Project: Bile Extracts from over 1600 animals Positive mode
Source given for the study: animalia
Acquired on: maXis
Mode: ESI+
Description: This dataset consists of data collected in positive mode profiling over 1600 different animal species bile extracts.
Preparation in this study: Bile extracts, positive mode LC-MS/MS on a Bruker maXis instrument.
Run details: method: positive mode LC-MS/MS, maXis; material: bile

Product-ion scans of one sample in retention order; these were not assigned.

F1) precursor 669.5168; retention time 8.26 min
299.0589		181
301.1400		10000
302.1457		1499
303.1423		182
391.3645		1621
392.3673		465
393.2385		136
393.2971		594
394.2996		165

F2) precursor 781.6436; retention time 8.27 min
146.9838		190
184.0317		112
184.0758		2294
185.0826		290
189.0201		323
216.9234		107
301.1382		1266
302.1473		145
391.3611		1123
392.3710		374
393.2964		709
394.2978		209
413.1328		132
413.2633		10000
414.2689		2808
415.2684		376
431.2862		145
454.2726		107

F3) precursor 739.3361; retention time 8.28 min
130.1626		326
184.0791		671
189.0147		591
216.9301		299
226.9554		269
301.1390		2651
302.1414		669
349.0532		1288
350.0547		273
369.3090		332
369.3821		5840
370.3836		1387
371.3852		299
391.3535		349
413.2642		10000
414.2135		566
414.2672		2700
415.2770		518

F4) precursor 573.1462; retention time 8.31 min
149.0252		1230
158.9716		579
167.0558		459
219.1836		386
226.9545		673
237.0812		402
245.0737		558
253.8858		448
285.0196		646
301.1344		818
304.0001		412
361.7177		412
371.1154		417
483.2286		391
571.1806		610
571.3802		438
571.4208		428
573.1459		10000

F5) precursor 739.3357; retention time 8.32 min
130.1621		440
158.1961		415
158.9747		443
171.0114		415
184.0747		1129
189.0203		453
301.1424		2224
302.1350		981
349.0605		1022
369.3816		4402
370.3478		393
370.3882		1158
413.2618		10000
414.2634		2791
415.2186		406
415.2680		771
463.3221		418
680.4811		396

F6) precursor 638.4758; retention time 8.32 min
129.0766		266
135.1178		249
158.9633		263
167.0499		370
184.8942		862
226.9579		502
296.8780		300
301.0660		327
301.1399		10000
302.1452		1840
307.2116		246
360.2912		408
361.3099		233
363.2697		236
523.3193		290
635.1252		384
635.1724		327
636.1641		499

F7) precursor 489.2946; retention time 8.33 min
158.9630		1698
160.9803		504
182.0963		497
185.0529		504
187.1349		476
202.0850		575
216.9228		1023
225.0542		533
227.0375		554
230.1514		497
285.0149		604
349.0678		660
355.0670		845
433.2280		838
486.5062		490
487.5059		518
489.2942		10000

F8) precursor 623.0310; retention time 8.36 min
301.1408		10000
327.0827		1185
331.9288		953
349.0575		1591
351.9619		1658
393.9672		2984
413.9771		1524
415.9649		1762
455.9865		3031
457.9569		1041
475.9848		1972
477.9887		3597
540.0044		8687
541.0126		1516
558.0140		4028
621.1248		933
621.1949		1031
623.0318		7759

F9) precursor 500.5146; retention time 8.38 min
158.9695		946
173.1124		283
184.8872		1014
216.1393		312
226.9586		781
301.1462		498
359.0233		376
500.5194		10000

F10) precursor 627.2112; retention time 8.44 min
158.9717		107
216.9289		106
299.0690		106
301.1410		10000
302.1442		1769
303.1501		264
342.1701		209
349.0609		1943
350.0658		388
624.0308		113
624.1993		233

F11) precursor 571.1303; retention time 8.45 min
149.0272		145
158.9672		83
184.8905		183
284.2945		81
284.9948		89
296.8910		71
299.0598		159
301.0487		72
301.1439		87
361.0266		82
543.0980		1644
544.0977		828
545.0952		460
546.1026		139
568.5716		144
569.2247		74
569.5704		72
571.1309		10000

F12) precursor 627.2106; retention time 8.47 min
226.9491		124
301.1404		10000
302.1458		1625
303.1496		234
319.1525		117
342.1649		136
349.0554		1423
350.0649		280
624.0375		136
625.1638		178

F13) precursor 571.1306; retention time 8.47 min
129.0811		146
158.9706		181
184.8897		264
226.9550		172
281.0551		152
283.2678		255
301.0629		198
301.1121		193
343.0012		197
358.9935		176
361.0186		191
543.0981		1975
544.0404		203
544.0909		820
545.0953		565
546.1020		198
569.1861		177
571.1305		10000

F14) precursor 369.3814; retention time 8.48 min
106.0811		574
118.0740		529
130.1611		869
158.1951		3784
159.2026		1337
184.0856		566
184.8629		582
184.8877		1503
186.2267		7085
189.1663		551
201.1892		589
214.2567		2085
227.0874		574
233.0365		740
268.9647		559
301.1374		2002
303.0186		755
369.3803		10000

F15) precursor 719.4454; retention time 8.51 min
174.9574		418
184.0765		7646
184.8914		272
185.0819		648
200.9572		332
242.9431		269
264.2466		369
301.1394		5649
302.1425		1580
303.1404		274
310.8286		290
310.9203		309
315.1624		316
349.0503		251
441.2948		10000
442.2961		2097
443.2957		446
459.3121		269

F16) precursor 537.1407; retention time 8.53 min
124.1208		94
130.1573		75
200.9528		155
211.2239		101
223.0451		99
223.0669		138
225.0416		141
256.2701		77
282.2848		98
299.0582		122
303.0212		75
336.8982		79
359.0307		140
390.2903		73
497.3601		91
535.1599		72
535.2925		72
537.1392		10000

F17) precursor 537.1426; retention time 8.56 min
107.0869		252
130.1619		313
131.1646		134
187.0762		179
200.9555		437
223.0695		158
225.0358		277
227.0434		334
228.0421		211
282.2803		198
283.2584		197
299.0510		294
301.1447		392
355.0605		219
361.0299		155
426.7800		141
535.4706		158
537.1422		10000

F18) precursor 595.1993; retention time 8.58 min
184.8891		440
200.9585		743
226.9597		377
245.0729		335
252.8766		475
301.0704		500
301.1213		456
301.1422		516
311.2916		402
312.3294		668
315.1276		709
315.1584		876
340.3626		310
359.0207		288
592.1672		576
593.1714		2487
593.4726		500
595.1965		10000

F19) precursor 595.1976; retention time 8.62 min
158.9564		643
167.1239		483
184.8961		673
200.9557		673
245.0716		1410
252.8727		548
283.2318		461
299.0647		737
300.0421		444
301.1269		720
301.1478		923
315.1564		712
341.3698		703
565.3359		483
592.1440		776
593.0771		543
593.1658		2108
595.1964		10000

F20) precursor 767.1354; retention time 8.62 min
146.9877		269
184.0769		2108
186.2220		695
226.9546		483
301.1412		1130
302.1409		452
349.0664		237
368.3831		612
369.3813		912
397.3309		450
397.4151		6802
398.4196		1906
419.3956		492
441.2980		1614
442.2812		359
707.1689		239
708.1694		407
767.1339		10000

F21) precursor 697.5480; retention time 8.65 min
301.1402		10000
302.1442		1835
303.1475		245
397.4131		156
419.3961		2043
420.3987		567
421.4001		103

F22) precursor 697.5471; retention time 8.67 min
301.1407		10000
302.1448		1776
303.1452		178
342.1703		106
397.4145		409
419.3923		1761
420.3993		582

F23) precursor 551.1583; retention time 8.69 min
109.1092		250
149.0277		272
167.0588		244
179.0913		306
186.2262		228
199.1259		250
223.0449		247
224.0681		222
254.0991		219
285.0432		347
299.0628		487
300.0572		312
302.9834		222
419.3951		534
549.1565		366
549.3969		709
549.5188		334
551.1607		10000

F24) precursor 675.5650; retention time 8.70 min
149.0242		425
186.2224		1295
187.2302		101
200.9494		226
214.2601		139
242.2840		164
349.0579		798
350.0609		208
397.4134		10000
398.4173		3088
399.4273		491
673.1367		102
673.2739		114

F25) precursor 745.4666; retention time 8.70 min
167.0618		470
184.0760		4656
185.0803		452
200.9567		1859
216.9289		459
223.0661		452
226.9558		513
270.9623		391
299.0661		395
301.1478		861
349.0591		10000
350.0500		1741
355.0749		592
419.3963		8389
420.3958		2610
469.3177		948
742.2213		399
743.2402		894

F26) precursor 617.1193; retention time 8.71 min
184.8916		56
223.0648		100
224.0699		63
225.0451		155
282.0571		64
299.0158		56
299.0607		138
300.0613		98
301.0633		205
301.1440		80
355.0706		68
357.0671		105
358.0701		66
614.5721		129
615.1530		84
615.1956		57
615.5950		88
617.1198		10000

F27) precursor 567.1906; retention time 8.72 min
158.9694		685
184.8927		526
186.2274		532
211.2184		386
226.8755		238
226.9538		2094
231.0366		227
359.0363		271
379.4062		241
564.1309		559
564.1814		449
564.6158		7485
565.1151		463
565.1765		1578
565.4472		230
565.5137		304
565.6168		3784
567.1865		10000

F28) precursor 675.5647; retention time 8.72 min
130.1635		169
149.0270		325
184.0703		168
186.2222		1624
187.2294		249
200.9570		717
226.9555		252
245.0789		148
336.9362		181
349.0594		1458
350.0602		264
359.0305		159
397.4140		10000
398.4189		2502
399.4145		144
617.1238		357
618.1198		378
673.1699		710

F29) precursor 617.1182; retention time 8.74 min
223.0656		118
224.0641		71
225.0504		168
226.0482		76
227.0421		85
283.0522		51
299.0630		179
300.0555		85
301.0604		138
355.0649		70
356.0662		68
357.0678		128
617.1168		10000

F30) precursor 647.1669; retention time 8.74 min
223.0581		240
225.0465		313
237.0806		396
251.2216		200
299.0683		480
300.0673		333
301.1410		1065
355.0681		230
356.0632		222
357.0732		242
643.5819		338
643.6271		509
644.1362		331
644.6187		399
645.1485		436
645.1990		308
645.2474		335
647.1672		10000

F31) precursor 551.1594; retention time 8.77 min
95.0956		114
135.0053		112
158.9723		138
184.8931		254
282.2775		141
359.0255		121
419.3951		108
441.2105		101
497.2754		471
498.2299		105
498.2559		117
548.4411		101
548.4911		142
548.5626		120
549.1036		151
549.4034		244
549.4827		104
551.1571		10000

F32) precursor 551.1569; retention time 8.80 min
131.0948		477
139.1279		611
158.9946		428
207.0305		428
233.2247		507
245.0564		599
271.8346		440
299.0623		434
304.0114		501
376.3940		544
466.4070		446
470.0659		636
497.2840		1693
498.2920		471
548.4989		599
549.1425		1235
549.3402		452
551.1553		10000

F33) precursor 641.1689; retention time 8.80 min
158.9684		792
200.9558		1095
224.8895		314
226.9548		467
242.1860		418
243.1438		401
299.0471		373
301.1398		1074
302.1400		317
313.1719		331
345.0045		377
355.0384		324
360.0382		335
638.1266		631
638.1790		767
638.2241		589
639.1616		3892
641.1743		10000

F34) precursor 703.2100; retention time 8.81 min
158.9627		383
184.0708		949
200.9562		336
223.0547		292
226.9519		3801
245.0818		456
296.9024		299
299.0586		332
301.1441		833
303.1569		340
355.0640		318
373.0752		299
423.4307		544
671.1846		383
700.1948		814
700.2538		482
701.2101		10000
703.2069		4995

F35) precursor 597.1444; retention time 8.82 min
158.9669		201
200.9532		260
223.0690		219
225.0470		511
226.0475		103
226.9490		175
285.0107		198
299.0632		528
300.0606		273
301.0578		176
355.0700		260
356.0710		197
538.3146		104
543.1028		381
557.1135		111
595.1310		337
595.1854		336
597.1458		10000

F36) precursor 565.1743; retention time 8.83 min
124.0894		274
135.0856		280
147.1243		227
158.9669		1578
184.8935		576
200.9506		302
211.2178		451
226.9572		1667
227.1043		222
287.1122		222
299.0591		233
359.0258		764
419.4119		213
525.4294		324
549.0964		260
549.1447		767
563.1564		3218
565.1748		10000

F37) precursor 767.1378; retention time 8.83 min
158.9702		415
184.0784		1462
184.8866		213
200.9588		315
226.9467		927
232.9110		225
294.9353		401
301.1422		1033
341.3055		192
378.9926		192
397.4219		436
398.4180		230
415.0077		246
441.3007		337
764.1631		294
765.1977		564
765.5341		204
767.1387		10000

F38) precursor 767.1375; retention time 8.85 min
135.0090		134
146.9804		167
158.9695		223
167.0605		166
184.0729		540
200.9486		228
216.9219		219
218.9244		187
226.9481		871
285.0123		151
301.1385		490
302.1521		179
352.8784		163
362.9253		311
430.9005		204
764.1905		180
765.1962		311
767.1348		10000

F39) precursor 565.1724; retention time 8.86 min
128.9572		366
158.9648		1473
190.9059		380
193.1109		349
200.9507		464
226.9510		4485
264.2715		331
301.1422		326
346.7923		344
359.0242		567
371.8283		357
429.3372		442
550.1552		527
563.0381		674
563.0836		464
563.1500		2014
563.3586		398
565.1744		10000

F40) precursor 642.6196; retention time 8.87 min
158.9643		313
200.9557		646
239.0869		322
285.0051		438
299.0651		594
300.0631		601
301.0621		383
301.1428		620
303.0184		397
355.0689		2076
356.0589		408
357.0446		347
357.0732		671
617.1162		2378
618.1204		613
639.1539		368
640.1733		356
642.6137		10000

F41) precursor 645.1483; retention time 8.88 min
285.0103		122
299.0616		109
300.0633		105
301.1379		309
356.0646		154
357.0643		238
617.1187		1381
618.0701		217
618.1138		688
619.1138		502
620.1151		249
642.1304		121
642.1717		103
642.6122		2152
643.1480		132
643.4777		102
643.6165		1107
645.1466		10000

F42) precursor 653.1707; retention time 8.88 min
158.9660		470
184.8652		451
184.8894		567
200.9519		441
216.9167		436
226.9441		475
254.8784		620
299.0707		1076
357.0502		465
413.3047		470
415.0272		504
475.0049		504
609.1584		436
650.1472		1663
650.2054		499
650.2436		1139
651.1578		4358
653.1689		10000

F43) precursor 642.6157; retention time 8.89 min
167.0564		491
200.9371		486
200.9515		481
226.9549		401
285.0052		341
286.0080		421
299.0618		345
301.1400		454
355.0698		1278
356.0813		601
357.0308		332
357.0563		475
359.0219		258
617.1157		1729
618.1179		595
639.1146		238
640.1852		367
642.6172		10000

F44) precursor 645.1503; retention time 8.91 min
184.8855		709
226.9522		396
301.0632		291
301.1415		1615
302.1412		350
356.0723		323
529.5446		293
617.1183		1091
618.0869		391
618.1178		850
619.1318		513
642.1354		407
642.4689		731
642.6171		10000
643.1659		641
643.4653		421
643.6192		5068
645.1473		9287

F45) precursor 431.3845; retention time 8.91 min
135.1053		540
149.0400		532
158.9595		4512
165.0896		946
167.0591		634
167.9973		547
191.1169		680
225.0174		571
226.9395		1048
228.9983		649
389.2168		524
429.3250		1243
429.3761		735
431.3845		10000

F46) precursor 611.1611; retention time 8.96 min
609.1918		56
611.1609		10000

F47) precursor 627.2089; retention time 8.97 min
158.9686		218
184.8928		157
216.9297		311
226.9554		305
299.0585		148
301.0712		254
301.1414		10000
302.1438		1676
303.1551		169
311.2993		151
340.3561		244
349.0573		1615
350.0627		340
367.0784		193
624.1339		282
624.1741		375
625.0857		193
625.1802		743

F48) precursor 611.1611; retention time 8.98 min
200.9550		154
299.0607		54
469.0771		72
543.0977		244
544.1025		117
609.1500		113
609.1985		159
611.1611		10000

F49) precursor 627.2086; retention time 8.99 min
158.9679		368
184.8947		281
216.9308		293
226.9498		314
301.0666		674
301.1404		10000
302.1409		2315
303.1497		238
349.0605		1583
350.0606		327
367.0847		187
624.0511		188
624.1689		363
624.2143		444
624.5602		222
624.6230		252
625.0886		358
625.1525		1227

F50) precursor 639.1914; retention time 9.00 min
158.9710		869
184.8895		454
200.9550		952
216.9255		662
225.0413		838
226.9512		1428
239.0943		511
299.0659		476
301.1392		1049
302.1427		529
579.2017		423
595.4955		507
597.4882		467
636.1028		428
636.2102		917
637.1796		2421
637.2397		1980
639.1951		10000

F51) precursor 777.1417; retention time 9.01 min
158.9641		333
184.0814		378
200.9547		1058
223.0560		383
226.9563		1092
299.0627		697
301.0624		292
301.1395		376
336.9138		340
355.0479		376
355.0799		662
356.0738		501
357.0587		363
359.0308		671
375.0844		309
775.1783		411
775.2140		490
777.1410		10000

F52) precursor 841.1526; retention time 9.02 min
184.0739		223
200.9590		217
216.9292		162
226.9531		1302
227.9542		145
294.9368		190
299.0677		241
336.8781		177
336.9263		286
355.0715		326
362.9263		412
430.8615		184
498.9078		243
781.1877		210
782.1671		198
783.1407		147
784.1823		170
841.1585		10000

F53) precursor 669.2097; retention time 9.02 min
158.9431		1033
158.9689		3027
200.9236		1211
200.9546		6668
226.9511		6305
245.0817		2443
299.0621		2494
311.2860		1628
327.0769		1805
346.7848		1211
359.0361		960
543.0864		1586
611.1422		2744
612.1102		1116
631.4791		876
666.1684		2660
666.2031		2922
667.1953		10000

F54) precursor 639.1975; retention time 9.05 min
135.0128		212
158.9620		518
200.9548		368
226.9500		376
245.0798		256
299.0578		258
301.1414		952
313.1869		210
363.2344		208
581.1602		411
599.1586		271
636.1332		214
636.1989		335
636.5514		280
637.1763		1993
637.2238		1560
637.5231		217
639.1919		10000

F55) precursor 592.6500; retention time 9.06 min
130.1615		284
167.0614		586
225.0483		240
239.0964		875
240.0884		226
285.0121		1056
286.0175		223
299.0620		770
300.0714		218
301.0604		255
303.0227		403
355.0652		1174
356.0630		382
357.0733		214
418.9939		384
419.9954		247
425.4455		233
592.6478		10000

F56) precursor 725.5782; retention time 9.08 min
184.8940		177
299.1276		124
301.1398		10000
302.1422		1646
303.1480		171
319.1499		101
445.4001		198
447.4250		1914
448.3859		165
448.4292		497

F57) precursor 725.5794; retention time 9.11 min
158.9692		123
184.8879		321
216.9262		129
226.9572		248
301.1404		10000
302.1429		1619
303.1488		281
319.1525		134
342.1617		154
355.0734		121
445.3985		191
447.4219		1980
448.4305		504
449.4422		111
722.1646		191
722.1943		210
723.1835		627
723.2469		238

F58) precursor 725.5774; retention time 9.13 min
184.8883		184
200.9525		118
226.9522		345
252.8792		137
299.1099		155
301.1397		10000
302.1014		273
302.1451		1630
303.1474		139
397.4079		127
445.3959		123
446.3956		148
447.4258		1803
448.3654		118
448.4231		557
451.4468		145
722.1788		1494
723.1836		2678

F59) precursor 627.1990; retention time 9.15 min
226.9498		165
301.1404		3381
302.1436		527
349.0605		473
350.0585		141
585.1086		114
624.1673		321
625.1760		10000

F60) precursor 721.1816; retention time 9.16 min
135.0037		692
158.9703		1869
184.0794		826
200.9504		1205
216.9282		637
226.9149		837
226.9523		3123
244.9783		1146
301.0831		681
301.1406		6851
357.0708		637
426.4337		681
447.4146		1523
718.1216		578
718.1702		1140
719.1835		1254
719.2551		1156
721.1846		10000

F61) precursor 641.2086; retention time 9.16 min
167.0520		121
200.9499		438
218.9233		124
226.9556		259
299.0629		308
300.0584		217
301.0540		235
301.1448		320
302.0571		135
302.1333		108
315.1616		188
447.3955		108
528.5537		124
638.1764		815
638.2428		142
639.0780		145
639.1870		1146
641.2081		10000

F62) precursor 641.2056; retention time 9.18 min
226.9554		266
244.9755		175
299.0627		217
301.0604		278
301.1330		426
302.1458		211
313.1616		181
313.1976		196
456.4028		224
528.5169		356
581.1557		325
600.5004		238
637.1422		175
637.1892		171
638.1771		1399
639.0526		219
639.1876		3582
641.2054		10000

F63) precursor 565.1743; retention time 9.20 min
158.9677		762
167.1810		213
226.9510		1182
301.1330		255
359.2092		195
430.8803		159
436.4514		153
499.4658		213
562.4387		197
563.2202		157
565.1733		10000

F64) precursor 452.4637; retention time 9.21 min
97.1103		554
156.1768		293
158.1533		510
158.1935		4475
159.2021		1377
184.2140		365
186.2268		1039
212.2226		341
212.2493		518
240.2635		1381
268.2286		433
268.3011		10000
269.2634		586
269.2989		2820
270.3104		353
362.9886		461
450.3733		478
452.4585		3047

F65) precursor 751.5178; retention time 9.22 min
186.2245		1175
187.2234		238
214.2572		1002
215.2585		179
226.9577		216
245.0840		183
301.1457		247
425.4458		10000
426.3530		210
426.4455		3088
427.4029		214
427.4496		593
473.4429		260
749.0791		153
749.1432		355
749.1818		392
749.2698		218
749.3086		257

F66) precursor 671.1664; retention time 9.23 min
223.0607		58
225.0488		121
285.0112		76
299.0617		132
300.0596		55
301.0633		81
349.0582		80
355.0656		104
357.0625		64
359.0231		52
669.2056		277
671.1667		10000

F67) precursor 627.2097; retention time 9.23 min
216.9303		171
226.9497		112
245.0819		125
299.1808		104
301.1410		10000
302.1454		2209
303.1463		226
319.1514		113
342.1606		126
349.0588		1339
350.0580		279
624.1605		286
624.9621		113
625.0346		221
625.1782		5264

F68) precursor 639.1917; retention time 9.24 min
158.9653		147
161.0247		62
200.9545		74
223.0719		61
226.9559		95
269.1399		62
299.0616		74
301.0591		68
301.1340		211
302.0410		62
315.1346		65
359.1273		73
511.3802		76
597.4999		74
636.1508		90
636.2292		65
637.1771		3179
639.1912		10000

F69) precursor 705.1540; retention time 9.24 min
158.9700		1294
186.1631		327
186.2199		862
214.2562		801
216.9311		268
226.9481		1959
299.0725		277
355.0711		388
425.4458		10000
426.4449		2242
427.4562		410
430.8932		342
640.1970		308
701.2109		299
702.1756		551
703.1659		887
703.2758		514
705.1520		9097

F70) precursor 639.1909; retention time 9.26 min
158.9703		218
200.9513		281
218.9271		103
226.9604		176
294.9251		110
299.0591		225
301.1426		597
302.1447		136
315.1613		107
528.5467		162
595.4831		107
599.1248		354
600.1185		181
636.2078		111
637.0220		228
637.1791		6519
637.5182		110
639.1905		10000

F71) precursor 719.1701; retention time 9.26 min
158.9693		182
184.0745		99
226.9510		222
299.0550		89
355.0738		140
357.0730		84
359.0280		91
361.0255		169
432.0905		87
497.2778		223
691.1447		621
692.1456		278
693.1359		209
694.1472		112
716.1821		205
717.1746		348
717.2699		72
719.1710		10000

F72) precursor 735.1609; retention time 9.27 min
135.0115		489
158.9664		684
200.9616		1140
226.9518		3203
270.9653		405
320.8679		445
459.4108		512
695.1117		429
731.1412		477
731.2145		707
732.0770		445
732.1220		632
732.2100		934
733.1362		692
733.2057		1609
733.2734		656
733.5974		481
735.1675		10000

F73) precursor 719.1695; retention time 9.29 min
167.0471		285
184.0742		381
226.9547		930
301.1477		240
430.0802		302
439.4677		304
497.2759		236
691.1406		511
692.0731		292
692.1287		468
693.1366		413
715.1903		347
716.1875		709
716.4484		258
717.1819		1032
717.3027		247
717.4369		270
719.1699		10000

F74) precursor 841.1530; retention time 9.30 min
158.9713		326
184.0762		219
200.9589		491
226.9203		267
226.9556		1892
227.9669		201
294.9414		431
301.1353		217
361.0310		171
362.9222		776
430.9121		511
563.2005		212
837.1962		178
838.2129		178
839.2014		1045
839.2606		194
839.3283		219
841.1594		10000
